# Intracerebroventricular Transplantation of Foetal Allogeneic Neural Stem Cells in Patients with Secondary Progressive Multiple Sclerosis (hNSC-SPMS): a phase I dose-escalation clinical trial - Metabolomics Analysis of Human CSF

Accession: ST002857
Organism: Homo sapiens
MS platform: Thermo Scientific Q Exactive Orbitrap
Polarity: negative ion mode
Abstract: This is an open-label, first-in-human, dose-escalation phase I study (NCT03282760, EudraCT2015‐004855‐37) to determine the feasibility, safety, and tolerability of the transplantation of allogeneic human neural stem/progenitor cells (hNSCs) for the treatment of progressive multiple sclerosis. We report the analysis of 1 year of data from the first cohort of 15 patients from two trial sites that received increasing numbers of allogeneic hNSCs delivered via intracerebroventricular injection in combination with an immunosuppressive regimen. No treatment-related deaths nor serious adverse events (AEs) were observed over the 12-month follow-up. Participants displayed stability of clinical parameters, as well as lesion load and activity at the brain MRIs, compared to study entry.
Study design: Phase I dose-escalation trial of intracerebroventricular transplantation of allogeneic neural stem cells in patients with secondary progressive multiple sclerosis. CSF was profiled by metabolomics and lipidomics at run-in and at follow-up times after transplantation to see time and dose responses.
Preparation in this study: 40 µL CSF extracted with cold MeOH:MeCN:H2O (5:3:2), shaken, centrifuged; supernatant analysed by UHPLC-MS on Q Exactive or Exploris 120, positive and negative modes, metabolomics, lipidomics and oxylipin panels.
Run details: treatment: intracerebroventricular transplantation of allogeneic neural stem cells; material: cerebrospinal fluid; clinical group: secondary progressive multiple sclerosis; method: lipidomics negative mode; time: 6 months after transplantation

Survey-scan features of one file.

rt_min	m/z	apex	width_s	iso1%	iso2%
2.32	234.976	3.7e4	11	-	-
2.32	195.014	3.6e4	11	-	-
2.32	201.061	2.8e4	9	-	-
2.32	174.113	2.4e4	4	-	-
2.32	185.092	1.9e4	4	-	-
2.32	152.985	1.8e4	4	-	-
2.33	164.820	1.1e5	3	-	-
2.33	255.135	5.8e4	8	-	-
2.33	236.140	5.4e4	6	-	-
2.33	302.985	4.4e4	4	-	-
2.33	655.068	4.0e4	9	-	-
2.33	144.065	2.0e4	9	-	-
2.34	388.282	9.8e4	5	-	-
2.34	345.032	8.5e4	6	-	-
2.34	493.124	8.3e4	6	-	-
2.34	473.109	7.6e4	4	-	-
2.34	582.377	4.9e4	4	-	-
2.34	465.093	4.1e4	4	-	-
2.34	602.348	3.6e4	5	-	-
2.34	583.028	3.5e4	6	-	-
2.34	202.098	2.4e4	7	-	-
2.34	262.156	2.4e4	7	-	-
2.34	137.026	2.2e4	6	-	-
2.34	132.976	1.9e4	6	-	-
2.35	437.025	1.3e5	4	-	-
2.35	479.109	1.2e5	6	-	-
2.35	531.046	1.1e5	3	-	-
2.35	244.997	1.1e5	4	-	-
2.35	388.269	1.1e5	5	-	-
2.35	274.972	9.3e4	3	-	-
2.35	359.048	8.4e4	6	-	-
2.35	623.126	7.8e4	5	-	-
2.35	821.117	7.2e4	4	50	-
2.35	431.124	7.1e4	6	-	-
2.35	287.045	7.1e4	4	-	-
2.35	507.139	7.0e4	6	-	-
2.35	488.108	6.5e4	7	-	-
2.35	490.997	5.8e4	5	-	-
2.35	517.030	5.5e4	3	-	-
2.35	477.093	5.1e4	5	-	-
2.35	154.946	4.9e4	13	-	-
2.35	388.862	4.6e4	6	-	-
2.35	227.165	4.3e4	9	-	-
2.35	302.023	4.1e4	7	-	-
2.35	180.102	3.5e4	32	-	-
2.35	604.056	3.4e4	3	-	-
2.35	266.963	3.3e4	4	-	-
2.35	453.091	3.0e4	10	-	-
2.36	429.046	1.3e5	6	-	-
2.36	453.038	9.9e4	3	-	-
2.36	208.976	9.6e4	7	-	-
2.36	491.091	7.0e4	4	-	-
2.36	604.087	6.6e4	7	-	-
2.36	583.048	5.9e4	5	-	-
2.36	578.346	4.6e4	7	-	-
2.36	473.218	4.3e4	9	-	-
2.36	803.106	4.2e4	3	-	-
2.36	226.144	3.9e4	35	-	-
2.36	150.055	3.0e4	5	-	-
2.37	257.240	1.3e5	5	-	-
2.37	471.066	8.8e4	5	-	-
2.37	439.077	5.6e4	5	-	-
2.37	141.066	2.6e4	33	-	-
2.37	512.008	2.6e4	3	-	-
2.38	389.310	1.2e5	12	-	-
2.38	371.120	7.7e4	3	-	-
2.39	230.140	8.7e4	106	-	-
2.39	197.129	4.0e4	15	-	-
2.39	143.070	3.8e4	27	-	-
2.39	480.108	3.7e4	8	-	-
2.40	655.421	7.3e4	8	-	-
2.40	333.138	4.1e4	4	-	-
2.40	300.081	3.6e4	9	-	-
2.40	321.211	3.4e4	3	-	-
2.41	685.116	6.4e4	2	-	-
2.41	697.319	5.1e4	3	-	-
2.42	681.297	6.0e4	4	-	-
2.42	198.113	3.5e4	7	-	-
2.43	396.070	8.1e4	4	-	-
2.43	301.041	7.9e4	7	-	-
2.43	206.163	7.1e4	5	-	-
2.43	430.693	5.8e4	7	-	-
2.43	575.107	5.3e4	5	-	-
2.43	283.029	5.2e4	4	-	-
2.43	434.011	5.0e4	8	-	-
2.43	316.058	4.6e4	8	-	-
2.44	418.959	9.7e4	8	-	-
2.44	358.993	8.4e4	7	-	-
2.44	477.249	8.0e4	8	-	-
2.44	598.131	6.2e4	4	-	-
2.44	284.992	6.0e4	7	-	-
2.44	168.102	5.1e4	95	-	-
2.44	277.184	5.0e4	5	-	-
2.44	397.066	4.9e4	3	-	-
2.45	760.043	9.9e4	3	78	-
2.45	223.145	8.6e4	8	-	-
2.45	665.055	6.2e4	4	-	-
2.45	285.065	6.0e4	7	-	-
2.45	239.161	5.7e4	6	-	-
2.45	202.987	5.5e4	20	-	-
2.45	659.028	5.2e4	8	-	-
2.45	222.316	5.0e4	3	-	-
2.45	139.086	4.3e4	17	-	-
2.45	157.035	4.2e4	11	-	-
2.45	215.009	3.9e4	21	-	-
2.47	391.020	6.5e4	5	-	-
2.47	646.065	5.7e4	4	-	-
2.47	211.145	3.9e4	18	-	-
2.47	463.096	1.1e5	6	-	-
2.47	554.347	1.1e5	8	-	-
2.47	305.198	5.8e4	21	-	-
2.48	269.151	7.9e4	72	-	-
2.48	323.047	6.6e4	3	-	-
2.48	192.980	4.7e4	4	-	-
2.48	157.061	3.7e4	4	-	-
2.48	152.071	3.5e4	4	-	-
2.49	645.066	8.1e4	6	-	-
2.49	212.129	5.6e4	4	-	-
2.50	321.063	1.0e5	14	-	-
2.50	261.042	9.0e4	12	-	-
2.50	271.013	8.4e4	18	-	-
2.50	506.052	8.0e4	7	-	-
2.50	525.041	7.4e4	8	-	-
2.50	270.252	6.9e4	3	-	-
2.50	389.042	6.0e4	2	-	-
2.50	199.133	4.3e4	4	-	-
2.50	434.067	3.5e4	3	-	-
2.50	640.034	3.0e4	2	-	-
2.50	603.057	1.3e5	13	-	-
2.50	227.004	1.2e5	17	-	-
2.50	580.362	9.5e4	6	-	-
2.50	678.106	7.1e4	2	-	-
2.50	415.307	6.6e4	3	-	-
2.50	509.082	6.0e4	4	-	-
2.51	450.062	1.2e5	10	-	-
2.51	223.676	1.1e5	10	-	-
2.51	527.020	1.1e5	8	-	-
2.51	253.075	8.3e4	3	-	-
2.51	748.146	7.8e4	9	-	-
2.51	172.993	5.0e4	9	-	-
2.51	148.818	4.5e4	4	-	-
2.53	238.677	9.8e4	15	-	-
2.53	369.301	9.6e4	6	-	-
2.54	224.670	9.4e4	6	-	-
2.54	149.199	7.2e4	7	-	-
2.56	243.036	1.1e5	23	-	-
2.56	146.965	1.1e5	21	-	-
2.56	242.038	1.1e5	8	-	-
2.56	159.975	1.0e5	12	-	-
2.56	303.003	8.5e4	7	-	-
2.56	210.066	8.1e4	6	-	-
2.58	436.206	6.4e4	14	-	-
2.58	188.129	4.7e4	9	-	-
2.59	365.267	1.2e5	10	-	-
2.59	208.976	6.9e4	7	-	-
2.63	909.187	8.9e4	8	-	-
2.63	149.071	4.6e4	9	-	-
2.64	213.149	7.1e4	23	-	-
2.65	283.166	1.1e5	78	-	-
2.65	150.066	8.2e4	53	-	-
2.65	171.138	8.2e4	11	-	-
2.65	157.061	5.2e4	5	-	-
2.65	190.098	5.2e4	7	-	-
2.67	983.206	1.0e5	6	-	-
2.67	699.077	1.1e5	9	-	-
2.67	224.378	9.3e4	9	-	-
2.67	311.169	7.2e4	5	-	-
2.69	822.166	1.1e5	5	83	-
2.69	333.138	9.3e4	10	-	-
2.69	477.249	7.9e4	11	-	-
2.69	319.034	6.1e4	6	-	-
2.71	274.972	1.1e5	9	-	-
2.71	397.332	8.1e4	5	-	-
2.71	421.049	8.0e4	5	-	-
2.71	656.128	7.0e4	4	-	-
2.75	179.906	1.2e5	27	-	-
2.75	734.066	1.2e5	10	-	-
2.75	225.377	1.1e5	8	-	-
2.75	313.658	1.1e5	12	-	-
2.75	157.086	8.9e4	7	-	-
2.75	224.671	7.6e4	8	-	-
2.77	683.093	1.2e5	13	-	-
2.77	415.093	1.2e5	9	-	-
2.77	407.265	1.1e5	21	-	-
2.77	1000.257	1.0e5	7	-	-
2.77	297.582	7.0e4	11	-	-
2.79	418.960	1.3e5	10	-	-
2.80	524.112	1.1e5	10	-	-
2.80	236.992	1.0e5	28	-	-
2.80	228.160	9.7e4	13	-	-
2.80	178.098	7.0e4	13	-	-
2.80	296.511	6.3e4	10	-	-
2.82	297.244	7.0e4	5	-	-
2.82	157.097	6.6e4	22	-	-
2.83	749.149	1.2e5	6	-	-
2.83	167.082	4.5e4	13	-	-
2.86	148.076	5.3e4	4	-	-
2.87	369.302	9.7e4	9	-	-
2.88	491.999	1.2e5	8	-	-
2.88	415.308	1.2e5	5	-	-
